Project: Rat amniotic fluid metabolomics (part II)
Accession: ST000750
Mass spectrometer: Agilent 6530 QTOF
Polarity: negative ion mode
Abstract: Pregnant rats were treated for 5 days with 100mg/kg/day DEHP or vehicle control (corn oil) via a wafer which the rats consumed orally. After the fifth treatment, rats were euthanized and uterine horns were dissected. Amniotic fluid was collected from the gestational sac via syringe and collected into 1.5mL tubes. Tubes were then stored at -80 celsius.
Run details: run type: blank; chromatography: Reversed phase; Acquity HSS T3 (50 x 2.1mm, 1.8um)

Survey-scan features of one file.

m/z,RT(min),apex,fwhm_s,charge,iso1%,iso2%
265.110,17.56,2.4e3,4,1,19,-
227.130,17.57,5.7e3,5,1,13,-
467.257,17.57,1.6e3,8,-,-,-
467.263,17.58,2.2e3,6,1,36,-
301.106,17.59,6.6e3,5,1,18,-
363.076,17.61,2.2e3,5,-,-,-
441.211,17.61,1.5e3,6,-,-,-
465.195,17.62,3.1e3,3,-,-,-
497.274,17.63,1.6e3,6,1,41,-
456.203,17.64,4.5e3,4,1,36,-
456.199,17.65,4.5e3,5,1,36,-
464.972,17.66,1.5e3,6,1,29,46
462.976,17.66,1.5e3,5,-,-,-
243.160,17.67,3.1e3,5,-,-,-
361.165,17.68,1.4e3,4,-,-,-
265.144,17.69,5.3e3,5,1,23,-
465.248,17.71,1.0e4,4,1,27,10
329.235,17.71,3.5e3,6,1,25,-
219.847,17.72,1.7e3,15,-,-,-
134.865,17.72,1.6e3,7,-,-,-
469.227,17.74,3.2e3,18,-,-,-
265.852,17.75,1.6e3,123,-,-,-
255.160,17.76,5.3e3,6,1,16,-
497.276,17.76,2.7e3,6,1,31,-
255.232,17.76,1.6e3,55,-,-,-
516.294,17.78,5.3e3,5,1,33,-
506.265,17.79,1.7e3,5,-,-,-
578.265,17.80,1.7e3,5,1,48,-
255.822,17.81,1.9e3,77,-,-,-
423.185,17.81,1.9e3,18,-,-,-
464.302,17.82,4.2e3,5,1,27,-
134.891,17.82,1.8e3,5,-,-,-
257.819,17.82,1.8e3,123,-,-,-
232.914,17.83,1.6e3,7,-,-,-
233.862,17.83,1.5e3,63,-,-,-
248.961,17.84,1.8e3,128,-,-,-
606.326,17.85,2.5e3,5,1,49,-
134.881,17.86,1.7e3,6,-,-,-
606.330,17.86,2.7e3,8,1,45,-
302.661,17.87,1.6e3,6,-,-,-
253.144,17.88,5.3e3,5,1,16,-
531.309,17.89,6.4e3,4,1,32,37
205.840,17.89,1.9e3,155,-,-,-
495.260,17.90,2.0e3,6,1,28,-
513.271,17.93,3.1e3,5,1,35,-
371.189,17.95,8.5e3,18,-,-,-
215.164,17.96,1.9e3,10,-,-,-
313.119,17.96,6.3e3,5,1,19,-
525.343,17.97,1.9e3,5,1,42,-
425.182,17.98,8.4e3,7,1,26,6
243.160,17.98,4.3e3,5,1,15,-
372.193,17.99,2.0e3,18,1,40,-
134.892,18.01,1.9e3,11,-,-,-
629.352,18.01,1.6e3,5,1,45,-
422.055,18.05,2.7e3,4,-,-,-
428.075,18.05,1.5e3,5,-,-,-
360.086,18.06,4.9e3,5,1,20,-
219.847,18.06,1.7e3,66,-,-,-
437.145,18.06,1.6e3,4,-,-,-
455.229,18.07,6.4e3,5,1,22,-
496.272,18.08,1.4e3,11,1,44,-
385.238,18.11,5.7e3,5,1,31,-
533.237,18.11,2.4e3,4,1,32,-
431.243,18.12,1.6e3,3,-,-,-
213.150,18.14,1.1e4,5,1,16,-
255.160,18.15,8.2e3,5,1,16,-
232.916,18.15,1.8e3,46,-,-,-
255.231,18.18,1.8e3,28,-,-,-
344.107,18.18,1.4e3,4,-,-,-
354.132,18.20,4.0e3,5,1,22,-
366.901,18.21,2.9e3,27,-,-,-
372.900,18.21,1.5e3,77,-,-,-
531.309,18.21,3.3e3,5,1,40,40
134.892,18.21,1.8e3,17,-,-,-
378.918,18.21,1.6e3,128,-,-,-
541.336,18.23,5.5e3,5,1,40,-
478.198,18.25,1.8e3,5,1,31,-
368.897,18.26,3.2e3,31,1,21,-
380.069,18.26,2.8e3,5,1,21,-
561.233,18.26,2.4e3,7,1,34,-
279.866,18.26,1.5e3,54,-,-,-
416.045,18.27,1.4e3,4,-,-,-
583.311,18.29,2.5e3,5,1,37,19
599.252,18.31,3.0e3,5,1,40,12
509.248,18.31,2.5e3,4,1,39,-
368.973,18.31,2.8e3,16,-,-,-
265.108,18.31,2.5e3,6,-,-,-
412.967,18.32,3.7e3,15,-,-,-
471.242,18.33,2.5e3,17,-,-,-
267.159,18.34,1.6e3,7,-,-,-
493.242,18.36,2.1e3,6,-,-,-
213.149,18.36,4.1e3,5,1,12,-
631.240,18.37,7.6e3,5,1,39,11
370.177,18.37,3.8e3,21,-,-,-
371.180,18.37,1.8e3,14,-,-,-
237.149,18.41,2.2e3,5,-,-,-
280.622,18.41,1.6e3,52,-,-,-
437.163,18.41,1.4e3,15,1,30,-
301.120,18.41,3.3e3,5,1,23,-
415.216,18.41,1.8e3,18,-,-,-
300.199,18.42,3.3e3,5,-,-,-
134.865,18.43,1.8e3,23,-,-,-
333.206,18.45,1.8e3,18,-,-,-
567.316,18.47,2.9e3,5,1,33,-
405.263,18.47,1.5e3,4,-,-,-
215.165,18.52,3.3e3,6,-,-,-
239.165,18.52,1.5e3,5,-,-,-
279.865,18.52,1.4e3,9,-,-,-
674.353,18.53,1.5e3,5,-,-,-
385.046,18.54,9.0e3,5,1,21,39
447.016,18.54,2.2e3,5,1,27,51
453.032,18.54,1.7e3,5,1,29,-
515.004,18.54,1.5e3,5,-,-,-
375.018,18.55,3.1e3,5,-,-,-
377.015,18.55,2.3e3,5,1,15,-
447.134,18.56,2.0e3,12,-,-,-
565.302,18.58,7.5e3,5,1,34,10
225.068,18.58,1.9e3,3,-,-,-
283.112,18.60,1.6e3,14,-,-,-
541.337,18.62,4.9e3,5,1,39,10
531.309,18.62,3.1e3,4,1,34,37
407.279,18.62,1.5e3,5,-,-,-
269.175,18.62,1.7e3,5,-,-,-
224.062,18.64,6.6e3,331,-,-,-
448.305,18.66,5.0e3,5,1,30,-
134.887,18.66,2.2e3,3,-,-,-
427.216,18.67,2.9e3,23,-,-,-
497.275,18.67,9.2e3,5,1,32,-
279.158,18.67,1.7e3,5,-,-,-
567.315,18.69,6.8e3,5,1,33,11
582.245,18.69,3.0e3,6,1,29,-
643.274,18.69,2.1e3,4,1,45,-
629.258,18.69,1.6e3,5,1,38,-
581.241,18.70,7.4e3,5,1,39,11
347.064,18.72,2.3e3,6,-,-,-
223.134,18.72,4.4e3,5,-,-,-
487.053,18.72,1.8e3,6,-,-,-
367.049,18.72,1.7e3,5,-,-,-
351.076,18.73,7.6e3,6,1,18,7
325.083,18.73,7.1e3,5,1,14,36
289.106,18.73,5.6e3,5,1,19,-
357.093,18.73,5.0e3,6,-,-,-
238.078,18.73,3.2e3,249,-,-,-
573.203,18.73,2.9e3,5,1,36,-
579.223,18.73,2.7e3,5,-,-,-
558.241,18.73,2.5e3,4,1,25,-
595.185,18.73,2.2e3,4,1,35,-
341.047,18.73,1.9e3,6,-,-,-
419.064,18.74,3.7e3,6,-,-,-
527.191,18.74,1.8e3,6,-,-,-
368.889,18.77,1.6e3,7,-,-,-
431.230,18.77,1.5e3,7,-,-,-
565.302,18.77,4.0e3,6,1,38,-
249.147,18.77,2.8e3,4,-,-,-
134.883,18.77,2.0e3,8,-,-,-
291.159,18.77,1.6e3,6,-,-,-
255.232,18.77,1.5e3,73,-,-,-
372.895,18.78,1.5e3,7,-,-,-
370.880,18.78,1.4e3,6,-,-,-
232.919,18.79,1.7e3,5,-,-,-
161.022,18.81,2.5e3,3,-,-,-
253.083,18.82,6.6e3,5,1,18,-
591.316,18.82,1.6e3,5,1,43,-
465.250,18.84,5.0e3,5,1,33,-
102.956,18.84,3.5e3,97,-,-,-
329.234,18.85,4.4e3,7,1,32,-
351.217,18.86,2.9e3,7,1,20,-
134.887,18.86,2.3e3,5,-,-,-
509.273,18.88,4.3e3,5,-,-,-
489.272,18.89,1.9e3,5,-,-,-
593.332,18.90,1.4e3,8,-,-,-
161.133,18.91,7.2e3,5,1,16,-
403.070,18.91,3.3e3,6,1,25,-
341.100,18.91,2.8e3,4,1,21,-
334.052,18.91,2.8e3,5,-,-,-
263.081,18.91,2.4e3,5,-,-,-
335.081,18.92,7.7e3,5,1,19,-
341.098,18.92,3.6e3,4,1,17,-
324.024,18.92,2.8e3,5,-,-,-
301.111,18.92,2.0e3,5,-,-,-
325.047,18.92,1.8e3,3,-,-,-
471.056,18.92,1.5e3,6,1,26,-
627.286,18.92,5.0e3,4,1,44,16
701.463,18.92,4.2e3,3,1,44,12
305.049,18.92,3.0e3,5,1,35,-
624.338,18.93,9.6e3,8,1,42,13
533.302,18.94,6.4e3,4,1,32,7
609.324,18.94,1.8e3,5,-,-,-
333.207,18.94,1.5e3,3,-,-,-
335.222,18.96,2.3e3,3,-,-,-
499.291,18.96,1.5e3,6,-,-,-
594.260,18.97,2.9e3,4,1,35,17
522.261,18.97,2.8e3,5,1,47,52
393.262,18.97,2.5e3,6,-,-,-
564.228,18.97,2.1e3,4,-,-,-
600.279,18.97,1.8e3,6,1,48,-
219.847,18.97,1.8e3,30,-,-,-
929.613,18.97,1.6e3,4,1,61,-
233.862,18.99,1.7e3,16,-,-,-
966.001,19.00,7.9e3,182,1,18,-
556.325,19.01,7.8e3,5,1,28,-
955.971,19.01,6.3e3,9,1,25,33
265.851,19.03,1.4e3,19,-,-,-
215.165,19.05,1.9e3,6,-,-,-
221.946,19.06,2.8e3,343,-,-,-
387.286,19.06,2.2e3,5,-,-,-
134.890,19.07,2.8e3,13,-,-,-
498.928,19.07,2.3e3,5,-,-,-
579.278,19.08,3.3e3,5,-,-,-
280.622,19.10,1.5e3,21,-,-,-
567.317,19.12,8.7e3,5,1,34,12
269.176,19.13,2.4e3,13,-,-,-
646.321,19.15,1.7e3,6,-,-,-
134.865,19.17,1.9e3,4,-,-,-
283.109,19.17,1.6e3,5,-,-,-
225.066,19.18,2.2e3,122,2,23,-
372.900,19.18,1.4e3,22,-,-,-
134.893,19.19,2.2e3,4,-,-,-
241.180,19.19,1.5e3,6,-,-,-
257.176,19.21,9.3e3,4,1,19,-
279.157,19.21,1.6e3,5,-,-,-
333.208,19.22,3.2e3,5,1,28,-
464.303,19.22,6.9e3,5,1,34,-
453.255,19.22,1.5e3,5,1,32,-
335.223,19.23,4.1e3,8,1,26,-
367.216,19.23,1.5e3,6,-,-,-
610.360,19.24,4.4e3,5,1,42,13
353.233,19.24,1.4e3,6,1,31,-
205.840,19.29,1.9e3,37,-,-,-
397.206,19.29,1.8e3,35,1,31,-
287.221,19.30,1.9e3,4,-,-,-
351.218,19.32,1.6e3,6,-,-,-
459.273,19.33,2.8e3,5,1,28,-
521.242,19.33,2.1e3,4,-,-,-
391.285,19.34,6.1e3,4,1,26,-
521.246,19.35,1.7e3,5,1,40,-
511.259,19.37,3.3e3,41,1,41,-
583.311,19.37,2.0e3,6,1,40,-
211.170,19.37,1.6e3,5,-,-,-
489.270,19.38,3.3e3,5,1,31,-
211.171,19.39,2.3e3,5,-,-,-
224.563,19.39,1.8e3,123,-,-,-
646.321,19.41,3.2e3,5,1,35,13
134.890,19.41,2.8e3,10,-,-,-
283.263,19.41,1.8e3,92,1,19,-
371.192,19.41,1.5e3,28,-,-,-
257.819,19.42,1.4e3,47,-,-,-
546.296,19.43,6.8e3,5,1,26,36
134.886,19.44,2.7e3,5,-,-,-
641.353,19.44,2.2e3,6,1,46,-
215.870,19.44,1.8e3,77,-,-,-
400.224,19.44,1.7e3,18,1,40,-
359.222,19.44,1.7e3,13,-,-,-
313.234,19.44,1.6e3,8,-,-,-
255.822,19.44,1.4e3,55,-,-,-
233.862,19.45,1.8e3,41,-,-,-
493.243,19.46,3.9e3,6,1,36,-
399.221,19.47,6.3e3,21,-,-,-
229.180,19.47,1.6e3,30,-,-,-
566.332,19.47,3.4e3,5,1,41,-
283.158,19.47,1.8e3,3,-,-,-
681.345,19.47,1.6e3,5,-,-,-
254.623,19.48,4.3e3,43,-,-,-
225.066,19.48,2.3e3,21,2,22,-
265.851,19.48,1.8e3,29,-,-,-
510.253,19.49,8.8e3,45,-,-,-
471.243,19.49,6.8e3,18,-,-,-
288.619,19.50,1.9e3,54,-,-,-
242.944,19.51,6.3e3,355,-,-,-
580.324,19.51,2.4e3,6,1,44,-
281.173,19.51,1.6e3,28,-,-,-
293.150,19.52,1.7e3,3,-,-,-
587.306,19.53,2.2e3,4,-,-,-
472.246,19.53,2.1e3,16,-,-,-
995.661,19.53,1.8e3,4,1,57,64
378.918,19.53,1.5e3,77,-,-,-
335.223,19.57,6.5e3,9,1,20,-
311.221,19.58,5.5e3,5,1,23,-
627.375,19.59,3.3e3,5,1,47,14
391.284,19.59,1.6e3,7,-,-,-
311.223,19.60,5.4e3,4,1,24,-
201.889,19.61,1.6e3,48,-,-,-
280.622,19.62,1.9e3,74,2,49,-
523.327,19.64,3.8e3,5,1,29,-
351.218,19.64,2.0e3,11,-,-,-
243.196,19.65,3.1e3,5,-,-,-
513.296,19.65,2.4e3,5,-,-,-
248.961,19.66,1.8e3,45,-,-,-
498.930,19.67,9.4e3,25,-,-,-
411.203,19.67,5.9e3,5,1,26,-
255.230,19.69,1.5e3,6,-,-,-
433.280,19.70,3.2e3,5,1,33,-
495.296,19.71,8.9e3,5,1,38,9
307.154,19.71,1.6e3,5,-,-,-
453.285,19.72,2.5e3,5,1,32,-
529.268,19.72,3.1e3,42,1,39,-
615.243,19.75,3.2e3,5,1,34,-
425.203,19.75,1.9e3,17,-,-,-
613.231,19.76,7.6e3,5,1,57,-
484.268,19.77,4.7e3,5,1,41,-
134.890,19.77,2.8e3,10,-,-,-
219.847,19.77,1.5e3,9,-,-,-
656.343,19.79,1.9e3,5,-,-,-
224.564,19.79,1.9e3,13,-,-,-
295.190,19.81,2.2e3,7,-,-,-
528.264,19.82,8.8e3,62,-,-,-
433.260,19.82,3.2e3,4,1,30,-
271.064,19.84,2.3e3,7,1,31,-
345.169,19.84,2.0e3,6,-,-,-
335.222,19.85,5.8e3,4,1,22,-
570.300,19.85,2.1e3,6,-,-,-
290.039,19.85,1.8e3,6,-,-,-
318.932,19.86,2.8e3,5,-,-,-
648.314,19.86,1.5e3,4,1,40,-
314.938,19.87,9.6e3,5,1,15,99
171.138,19.87,2.7e3,5,-,-,-
239.128,19.87,1.7e3,3,-,-,-
651.484,19.87,4.4e3,4,1,47,13
301.096,19.87,3.9e3,5,-,-,-
300.067,19.87,2.4e3,6,-,-,-
369.086,19.87,1.8e3,5,-,-,-
528.346,19.89,7.0e3,5,-,-,-
611.289,19.89,3.1e3,5,1,46,-
604.205,19.89,2.9e3,5,1,43,71
627.374,19.89,2.0e3,5,1,50,-
542.332,19.89,1.9e3,6,1,42,-
815.248,19.91,1.9e3,3,1,38,56
288.916,19.92,1.7e3,6,-,-,-
136.893,19.92,1.6e3,19,-,-,-
334.902,19.92,8.3e3,5,1,17,47
134.892,19.92,3.0e3,3,-,-,-
332.905,19.93,6.6e3,5,1,19,-
641.354,19.93,2.9e3,7,1,40,-
290.911,19.94,1.7e3,6,-,-,-
435.272,19.95,1.4e3,5,-,-,-
335.223,19.99,8.6e3,4,1,26,-
528.180,20.00,4.5e3,5,1,35,-
529.266,20.00,2.8e3,11,-,-,-
232.915,20.01,1.9e3,27,-,-,-
132.943,20.05,1.5e3,56,-,-,-
249.185,20.07,3.9e3,5,1,18,-
435.274,20.07,1.7e3,4,1,31,-
247.169,20.07,1.6e3,5,1,27,-
224.563,20.07,1.6e3,32,-,-,-
339.185,20.07,1.5e3,3,-,-,-
375.190,20.08,2.4e3,5,1,21,-
407.103,20.08,2.3e3,4,1,32,-
345.133,20.09,8.2e3,4,1,20,-
627.375,20.09,3.5e3,5,1,42,-
335.103,20.09,2.4e3,5,1,24,-
343.155,20.09,1.8e3,8,-,-,-
275.165,20.10,1.9e3,5,-,-,-
556.324,20.11,2.9e3,4,-,-,-
500.291,20.12,3.5e3,13,-,-,-
311.222,20.12,3.0e3,6,1,29,-
566.278,20.12,2.2e3,13,-,-,-
225.064,20.12,1.7e3,5,-,-,-
466.259,20.13,2.1e3,6,1,34,-
307.191,20.14,2.0e3,3,-,-,-
601.322,20.15,8.4e3,4,1,32,10
604.324,20.17,2.9e3,5,1,47,20
437.289,20.18,3.6e3,5,1,32,-
255.231,20.18,1.5e3,25,-,-,-
391.286,20.19,6.8e3,4,1,27,-
597.196,20.19,3.3e3,4,1,29,-
430.296,20.19,2.9e3,5,1,32,-
659.163,20.20,2.0e3,5,1,40,-
591.177,20.21,4.4e3,5,1,36,9
225.066,20.21,1.9e3,53,-,-,-
607.148,20.22,1.8e3,5,1,56,29
587.163,20.22,1.5e3,5,-,-,-
283.191,20.22,8.8e3,5,1,20,8
283.258,20.22,2.0e3,5,-,-,-
136.893,20.23,1.4e3,10,-,-,-
397.223,20.24,2.1e3,5,-,-,-
627.375,20.25,8.8e3,11,1,39,-
195.139,20.25,7.1e3,4,1,13,-
313.238,20.25,6.0e3,5,1,23,-
295.191,20.25,4.4e3,5,1,21,-
447.261,20.25,1.9e3,4,-,-,-
281.139,20.26,5.7e3,5,-,-,-
349.126,20.26,2.7e3,3,-,-,-
350.210,20.27,5.1e3,8,1,25,-
307.191,20.27,1.8e3,12,-,-,-
582.341,20.27,1.7e3,6,1,36,-
271.193,20.29,1.6e3,5,-,-,-
292.910,20.32,1.9e3,6,-,-,-
136.892,20.32,1.7e3,41,-,-,-
265.852,20.32,1.5e3,29,-,-,-
290.912,20.32,3.4e3,6,-,-,-
255.822,20.32,1.6e3,30,-,-,-
334.902,20.33,7.1e3,7,-,-,-
332.905,20.33,5.2e3,6,-,-,-
288.916,20.33,2.4e3,8,-,-,-
283.263,20.33,1.4e3,25,-,-,-
336.899,20.34,3.4e3,7,-,-,-
219.847,20.34,1.7e3,72,-,-,-
160.842,20.35,2.1e3,34,-,-,-
714.239,20.35,1.7e3,6,1,41,-
652.266,20.35,1.5e3,6,1,42,-
